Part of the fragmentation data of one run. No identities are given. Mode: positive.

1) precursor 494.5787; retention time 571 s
strong (>30%): 131.9777 145.0487 194.9166 210.1200 220.9296 222.0077 226.9528 231.0957 247.1739 254.2736 255.2806 263.2404 270.2121 270.3194 283.1650 288.9215 294.9872 310.8361 321.3053 356.9196 369.2592 376.3102 382.1041 430.2919 434.3264 437.2180 491.1929 492.5518

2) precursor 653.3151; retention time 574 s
strong (>30%): 150.1476 177.1233 407.2283 421.2411 451.2136 465.2297 466.2310 492.2162 504.2504 505.2487 507.2713 508.2754 535.2675 549.2416 549.2820 551.2668 552.2767 553.2750 566.2835 567.3030 575.2580 579.2604 580.2615 635.2837 650.3965 650.5001 651.2952 651.4903

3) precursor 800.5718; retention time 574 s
strong (>30%): 624.5139 625.5178
medium (5-30%): 109.1021 125.1364 128.0586 147.1148 147.9221 163.1091 226.9503 229.1482 231.1106 241.1100 256.2161 279.0672 294.9426 349.1676 354.1649 388.8566 444.1486 460.0718 494.5620 587.4284 588.2921 597.4313 675.3667 716.3887 783.5622 797.5795

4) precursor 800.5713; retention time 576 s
strong (>30%): 624.5157 625.5183
medium (5-30%): 146.1196 147.1196 158.9613 173.1254 180.0889 184.8905 208.0738 216.9258 226.9535 257.1568 287.2350 309.1505 340.2767 393.1808 398.2880 404.3120 445.2189 522.4669 522.6080 620.9197 624.6008 675.3710 781.5580 788.8636 790.9276 798.4623

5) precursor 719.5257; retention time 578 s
strong (>30%): 133.1028 158.9648 184.8827 197.0817 225.1563 226.9487 226.9727 240.8911 259.2070 288.9210 320.3004 331.1329 333.1568 339.2838 421.2457 444.8606 447.8986 471.4329 508.5607 537.0339 630.7437 651.4081 651.5012 655.4372 716.7949 717.5570

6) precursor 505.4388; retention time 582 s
strong (>30%): 141.0924 151.1493 177.1606 181.0518 183.1331 217.1969 227.0564 235.2015 245.1163 248.0979 253.2310 256.2642 256.2974 257.2528 389.1741 436.3571 437.8508 456.4000 459.3512 461.3838 465.3250 480.5332 488.2466 494.3252 499.4624 502.8440 503.3499 503.5494

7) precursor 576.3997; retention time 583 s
strong (>30%): 129.9893 149.0208 158.9650 195.0723 261.2198 267.2271 308.2130 317.2125 372.1792 385.2696 439.1469 442.8714 447.2246 490.2275 507.8257 515.8831 520.5858 541.5026 554.3741 556.4707 558.6935 565.9016 567.4063 573.4235 573.8393 573.8987 574.4194 574.8450

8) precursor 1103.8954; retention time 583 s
strong (>30%): 563.4292 564.4352
medium (5-30%): 226.9485 288.9174 409.1609 430.9207 508.6030 523.5961 531.5225 563.5918 622.3494 624.7746 632.1886 640.2455 683.4266 693.8561 696.2592 716.2510 748.3146 810.8831 821.4755 826.4570 828.8044 836.7357 1031.6124 1048.6664 1078.2932 1101.7343

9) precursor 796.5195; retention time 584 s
strong (>30%): 624.5112 625.5107
medium (5-30%): 226.9534 241.1041 252.8729 285.2755 347.2257 348.1609 352.2054 362.9344 388.8601 401.0217 419.2585 495.3701 508.8510 520.2952 581.3613 607.3699 613.3461 666.5165 673.2000 682.5788 695.4769 757.3574 759.8789 764.5217 792.5222 794.5980

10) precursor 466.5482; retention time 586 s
strong (>30%): 141.0545 179.0995 199.1235 199.1432 226.9574 240.2641 256.2991 270.3069 282.3183 332.1546 365.1366 367.3227 382.1157 400.8182 403.3283 415.6961 438.2338 447.1823 447.2370 447.7469 448.2561 448.3994 463.2789 463.3043 463.7795 464.2822 464.3688 464.7969

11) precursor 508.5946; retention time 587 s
strong (>30%): 149.0621 197.0480 201.1620 206.0263 211.0760 215.1784 216.9248 254.2768 270.3181 271.0306 283.3140 304.8928 306.8992 354.2326 387.1312 395.2239 399.9542 419.3358 422.4429 427.1354 439.1635 448.4121 466.3386 468.5374 489.2628 492.5539 506.1876 506.5639

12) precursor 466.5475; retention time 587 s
strong (>30%): 109.1105 116.9701 121.1043 137.1302 156.1347 158.9675 174.9871 189.0159 214.7524 217.0890 220.9976 239.1519 242.2859 314.8419 326.3047 340.1712 402.2460 427.1502 427.3287 429.1367 442.1464 443.7464 448.7567 463.2891 463.7869 464.3080 464.3586 464.4324

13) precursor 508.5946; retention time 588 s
strong (>30%): 151.0760 152.1493 177.1129 180.9930 217.1947 242.9215 250.8043 252.2657 256.2612 256.3012 257.3103 265.8365 272.3265 275.1021 284.3285 289.1780 301.1929 329.2431 396.7251 423.3108 427.1356 435.1939 450.8051 465.1792 491.0255 492.5402 500.2947 505.3575

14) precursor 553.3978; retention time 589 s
strong (>30%): 117.0735 136.1206 188.1005 216.9253 235.0517 254.1024 262.2501 271.3224 293.2092 295.2882 303.2030 327.2798 372.9014 388.2639 428.2551 472.2627 508.5439 509.2821 519.8323 525.8073 526.3002 550.3330 550.4404 550.6368 551.3398 551.4541 551.8364 551.8966

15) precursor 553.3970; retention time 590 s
strong (>30%): 58.8958 103.9043 173.1546 177.1105 185.1271 215.1408 219.0643 257.1797 261.2329 275.2193 276.9011 279.1410 298.6771 313.1954 352.3590 412.2226 417.8705 504.4481 538.9868 540.5034 544.3756 550.3662 550.4596 550.5869 550.6196 550.8939 551.3325 551.6067

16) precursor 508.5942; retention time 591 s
strong (>30%): 128.9500 172.0356 188.1089 193.0791 201.0184 232.1349 256.2706 256.3020 257.2722 284.2908 294.9945 306.1038 307.8962 318.1600 321.1203 373.2156 421.2487 437.3976 442.1619 447.1073 453.7938 467.3112 472.2935 488.3967 500.3753 502.3717 505.3713 506.5692

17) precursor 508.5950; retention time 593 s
strong (>30%): 133.9307 139.0739 184.8989 191.1178 211.0386 215.0882 254.2869 256.3068 257.2690 270.3069 271.0538 296.3290 306.8981 311.2436 375.8205 378.8940 397.2213 440.3857 441.2894 451.5197 481.2668 484.5863 492.5332 505.3493 505.5123 505.8076 506.3859 506.5558

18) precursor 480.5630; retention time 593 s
strong (>30%): 113.1025 142.1607 159.1182 165.0853 189.1666 195.0252 220.2795 221.1695 226.2608 230.2526 240.2706 243.2878 245.2256 254.2803 271.3160 282.3105 324.3523 328.7001 343.0997 415.2748 416.8539 444.2208 447.3807 463.3428 465.3825 477.3237 477.9500 478.3243

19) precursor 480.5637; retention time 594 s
strong (>30%): 153.0935 158.9651 185.0126 202.0976 203.1798 226.2502 226.9547 254.2822 257.8406 265.2302 268.2400 313.1002 334.8335 380.4251 403.2609 411.3461 413.2899 418.2895 442.8250 446.3752 446.8799 456.2813 464.5123 466.4208 478.3436 478.5502 478.7291 478.9991

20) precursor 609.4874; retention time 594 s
strong (>30%): 200.8659 276.1034 283.2792 289.2188 315.3404 321.3128 325.2182 336.9235 338.3131 356.1909 359.2134 361.2116 362.2752 373.9015 404.9052 430.9696 442.2222 446.4256 513.3777 544.5035 556.7950 567.1365 574.5352 576.3972 603.9881 606.3430 606.4008 606.9656

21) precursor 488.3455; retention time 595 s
strong (>30%): 95.0826 109.1023 158.0256 158.9652 197.2299 200.9563 239.2692 249.1149 293.2129 303.0924 309.1861 327.1541 349.3432 351.1978 384.1576 391.2779 424.2002 443.3542 451.1648 458.6909 470.3923 477.8418 485.3071 485.3450 485.5201 485.7848 486.2879 486.5261

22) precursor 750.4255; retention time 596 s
strong (>30%): 709.3804 710.3839 711.3751
medium (5-30%): 153.1281 158.9607 179.1078 215.0649 238.9061 255.1771 257.1765 260.2142 270.1209 275.2114 313.2798 355.1814 365.1562 367.2318 389.2806 474.9875 528.3711 541.2995 575.5950 693.3413 709.5776 712.3828 712.9640 715.9429 748.5476

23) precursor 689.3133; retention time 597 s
strong (>30%): 362.9312 584.2385 587.2633 588.2622 600.2346 685.4268 687.4474
medium (5-30%): 156.1375 157.1014 159.0456 165.0905 205.1992 211.1429 227.9574 296.2916 454.3241 506.2827 509.5030 515.2350 550.2918 555.1907 561.3897 573.2530 583.4861 596.7813 599.1318 654.3887 685.4930

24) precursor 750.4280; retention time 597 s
strong (>30%): 709.3807 710.3810 711.3829
medium (5-30%): 112.0363 131.0901 135.0016 282.2822 283.2862 307.2436 317.1669 319.2224 333.1208 357.1648 467.1995 483.3040 498.9102 541.3322 572.5245 580.1354 587.4753 592.4960 687.6224 693.3420 702.6290 711.4719 712.3810 730.5117 748.5673

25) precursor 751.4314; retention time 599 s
strong (>30%): 709.3804 710.3820 711.3823 712.3751
medium (5-30%): 226.9488 266.2588 313.2764 323.2315 381.3114 391.1440 430.9079 447.2967 503.2642 507.1829 508.5822 572.5300 585.5211 587.4731 630.4741 630.7440 631.7941 659.4229 706.5167 713.3867 735.4090 748.5617 749.4395 749.4949

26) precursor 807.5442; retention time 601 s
strong (>30%): 158.9625 201.0355 226.9525 236.0536 240.2428 430.9113 467.8228 497.3177 498.3165 523.6054 535.2871 569.3242 583.3440 639.3633 640.3789 641.3792 671.3941 679.4293 681.3910 721.4390 743.4647 762.4794 789.5145 803.4731 803.5627 804.5513 805.5054 805.6159

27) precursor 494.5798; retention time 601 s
strong (>30%): 123.1233 143.0233 158.9639 173.0969 220.9309 225.0368 226.9529 242.2892 259.2742 270.3135 271.3224 272.3002 294.8029 301.1066 362.9366 385.2229 395.3073 396.2824 414.1965 447.3300 450.3574 453.7941 465.7847 473.9293 478.5504 491.2549 492.4643 492.5494

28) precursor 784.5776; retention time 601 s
strong (>30%): 174.0985 226.9496 259.2005 294.9430 318.2768 364.2931 375.1724 430.9061 515.8922 520.5087 540.3271 542.2996 586.3300 599.4526 608.5219 609.5264 611.3714 646.2826 649.4587 651.3646 653.4514 677.5396 719.4586 781.5096 782.5197
medium (5-30%): 273.0101 449.3780 604.5015

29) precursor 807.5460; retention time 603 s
strong (>30%): 226.9512 301.0886 373.1133 383.1246 430.9203 497.3033 498.3009 569.3270 625.3918 639.3976 640.4175 721.4514 761.4725 790.5285 805.5143
medium (5-30%): 146.1199 204.9967 283.2057 377.1684 499.2541 567.3691 597.3615 633.3809 681.4199 683.3286 722.4657 743.4456 762.4858

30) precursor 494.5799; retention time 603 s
strong (>30%): 147.0741 247.1681 258.2756 262.0796 268.3021 288.9787 289.9031 369.8873 395.2841 405.0135 438.2638 456.3071 456.3666 470.8327 478.5317 487.7944 491.3185 491.3966 492.5493
medium (5-30%): 226.9520 270.3107 319.8128 323.1564 473.2498 491.5422

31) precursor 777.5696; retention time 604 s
strong (>30%): 136.0790 145.1040 232.8997 235.8459 282.2754 283.2057 331.0389 336.9346 345.1969 353.2599 356.2249 404.3849 435.0616 439.3185 439.5063 448.3623 459.2452 464.3259 473.3191 523.6262 545.1495 556.4244 569.3239 573.8345 643.4631 644.1146 666.4071 775.4278

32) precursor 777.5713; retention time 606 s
strong (>30%): 184.0716 203.1797 205.0820 207.1649 215.1727 217.1096 226.9506 239.1766 242.9215 252.8793 265.1069 279.0775 288.9209 294.9498 309.1263 361.9758 522.6072 602.5262 611.4992 640.4974 657.3795 735.6674 739.4937 739.5753 740.5081 774.6362 775.4796 775.8628

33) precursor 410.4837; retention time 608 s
strong (>30%): 109.0988 125.0965 140.9153 150.9806 172.1190 172.9739 184.8839 190.1642 242.2791 267.2713 301.1406 341.2148 359.1493 371.1614 408.3122
medium (5-30%): 174.1380 205.9551 239.2352 365.2549 375.1455

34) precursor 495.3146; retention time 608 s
strong (>30%): 226.9511 362.9268 463.2844 492.5491 493.2278
medium (5-30%): 90.9768 158.9642 173.1389 220.9359 228.2308 241.1909 254.2806 263.2020 288.9361 294.3147 311.2859 362.9652 430.9093 431.8710 436.4741 447.7787 457.1705 471.4375 474.7360 492.3014 493.1849 493.2752 493.3468

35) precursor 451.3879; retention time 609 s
strong (>30%): 141.0571 162.1426 212.9977 236.1180 301.0793 366.1305 367.1670 378.2397 413.2654 449.3363 449.3853
medium (5-30%): 197.1181 414.2610

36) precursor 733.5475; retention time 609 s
strong (>30%): 120.9884 142.9425 158.9702 195.2143 205.1905 222.1504 226.9499 235.1588 262.8792 263.1601 273.2175 314.1648 362.9232 395.8658 413.2751 420.3111 507.5371 522.6819 524.8436 539.4952 572.5099 573.4627 600.1258 669.3851 729.4786 730.5557 731.4167 731.4618

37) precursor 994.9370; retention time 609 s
strong (>30%): 522.5980 523.6009
medium (5-30%): 158.9661 187.0322 223.1184 226.9509 245.0730 277.1429 285.1852 299.0693 315.1250 376.1641 388.8606 430.9027 482.5398 483.5401 515.8068 518.3819 522.3998 524.6019 688.4052 775.2742 898.3948 966.8989 977.6656 991.6323
weak (<5%): 520.5886 615.4681

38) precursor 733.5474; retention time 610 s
strong (>30%): 158.9683 226.9484 251.2050 254.8742 274.1823 285.2625 290.8730 295.9490 297.2411 306.1039 311.1595 316.1646 321.8983 338.0278 457.8601 492.3765 541.1329 556.4385 585.0012 600.4720 655.3204 660.4097 702.8489 728.2325 729.6080 730.5445 731.5876
medium (5-30%): 93.9950

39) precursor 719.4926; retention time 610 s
strong (>30%): 134.0183 288.9178 289.9200 301.2209 334.9248 335.2198 378.8980 379.9214 399.2586 402.7977 413.2375 450.3029 460.8160 492.2635 508.5913 535.2830 536.8174 540.8042 556.3212 589.4816 601.3404 649.4540 650.3777 673.6760 675.4697 703.5734 716.5197 717.5297

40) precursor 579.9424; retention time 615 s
strong (>30%): 117.0865 146.1198 158.9600 161.0141 162.0841 184.8907 194.0868 214.1464 226.9507 243.1760 272.2018 373.8668 394.0895 442.8733 443.8893 456.8297 481.5592 482.5467 490.3599 515.3319 543.7512 543.8441 548.8541 559.3196 560.9540 570.5350 576.3922 578.3725

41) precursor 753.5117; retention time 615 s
strong (>30%): 709.3799 710.3839 711.3818
medium (5-30%): 226.9516 693.3513 695.3487 709.5053 712.3811 713.3877
weak (<5%): 122.9290 307.2363 327.2872 332.9135 362.7451 420.7924 482.3326 484.8623 487.1904 491.3433 654.3218 679.7899 694.3539 709.2963 710.2029 713.6599 749.4807 750.5450 751.4911

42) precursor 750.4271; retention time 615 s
strong (>30%): 709.3777 710.3862 711.3809
medium (5-30%): 693.3483 695.3466 712.3814
weak (<5%): 75.9067 189.0817 208.1372 229.2269 263.1276 320.8626 326.8661 401.2411 413.2633 477.2715 510.3698 546.8232 551.0758 653.3146 656.3138 710.5076 710.5742 711.6940 713.3917 746.4849 747.4922 748.5383

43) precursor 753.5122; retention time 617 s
strong (>30%): 709.3798 710.3804 711.3806
medium (5-30%): 693.3519 695.3400 709.5004 712.3799 713.3862 751.4126
weak (<5%): 273.1845 285.2489 327.1000 329.2090 432.6570 475.2649 480.5423 522.5042 653.3275 655.3162 683.4427 691.5048 710.4987 711.1730 714.3915 730.4894 743.9879 749.4371 751.5098

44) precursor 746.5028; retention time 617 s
strong (>30%): 709.3790 710.3834
medium (5-30%): 200.9505 226.9510 313.2728 476.2625 605.3731 711.3687 711.4061
weak (<5%): 184.0853 261.1749 275.1617 283.1620 331.8431 348.1946 362.1910 366.1783 402.3143 405.1895 413.2737 528.8696 540.4106 543.3988 653.3021 703.3671 709.2858 709.5137 709.8795

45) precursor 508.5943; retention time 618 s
strong (>30%): 78.9944 151.0027 159.9780 164.1023 167.0653 200.1136 226.9534 250.1494 254.2820 258.2756 284.3048 299.8683 306.9017 322.9161 350.6650 372.9787 413.3022 415.7820 417.0207 427.2924 451.8033 486.7663 490.8760 492.5547 505.3936 506.2862 506.3836 506.5611

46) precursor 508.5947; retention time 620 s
strong (>30%): 184.9775 226.9697 238.9091 255.2810 256.2639 256.3080 258.2723 270.3110 281.1296 282.3204 284.3053 285.3027 306.9012 312.3279 339.0604 385.3208 431.9082 432.3053 437.2425 469.5380 492.5927 493.5738 494.0736 500.7982 504.5464 505.3955 506.3783 506.5591

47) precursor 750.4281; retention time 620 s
strong (>30%): 709.3809 710.3833 711.3792
medium (5-30%): 695.3461 712.3837
weak (<5%): 413.2630 570.9537 653.3163 693.3431 694.3676 711.3002 713.3850 747.4963

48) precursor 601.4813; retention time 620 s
strong (>30%): 135.1149 146.1198 147.0379 155.0996 158.9663 161.1279 190.0216 195.9686 226.9529 282.3121 285.2490 292.1355 298.2645 307.2469 317.2093 372.2257 383.3388 402.2705 451.2577 486.5775 489.1448 501.3373 505.8705 581.4828 582.4671 598.4012 598.5081 599.6041

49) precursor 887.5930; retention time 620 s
strong (>30%): 226.9511 265.0909 328.8626 361.3290 370.0403 421.3398 427.2430 430.9149 432.8145 435.3230 439.1891 475.2694 487.2977 524.8544 558.3226 565.3845 594.8184 612.1939 627.4694 634.8743 687.4550 691.0916 716.3689 819.5323 846.4013 857.6479
medium (5-30%): 129.9849 253.8711

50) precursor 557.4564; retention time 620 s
strong (>30%): 121.1110 149.0574 157.0938 158.9668 177.1581 189.1256 197.1377 217.1010 220.9299 273.1089 279.3239 283.3228 287.2119 340.2928 340.3589 352.8963 363.1585 419.3364 455.3382 505.4185 509.5521 513.2877 514.4922 518.7579 524.3484 554.3870 555.3575 555.4293

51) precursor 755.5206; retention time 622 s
strong (>30%): 710.3842 711.3823 712.3806
medium (5-30%): 158.9627 183.0069 226.9513 249.9354 291.1039 307.2226 388.2055 649.3224 655.3816 695.3487 696.3522 713.3878 714.3918 752.5627 753.4266 753.4948 753.5932
weak (<5%): 242.9218 265.1547 296.1579 371.1936 430.9120 458.1199 488.8323 717.4882

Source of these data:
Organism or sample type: Cyanobacteria
Acquired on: maXis
Study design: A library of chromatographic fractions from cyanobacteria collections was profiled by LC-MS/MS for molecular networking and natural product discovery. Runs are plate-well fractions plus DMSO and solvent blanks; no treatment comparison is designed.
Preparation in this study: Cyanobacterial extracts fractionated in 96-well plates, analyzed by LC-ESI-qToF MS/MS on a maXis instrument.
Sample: method: LC-ESI-qToF MS/MS, maXis
Project: Cyanobacteria
Accession: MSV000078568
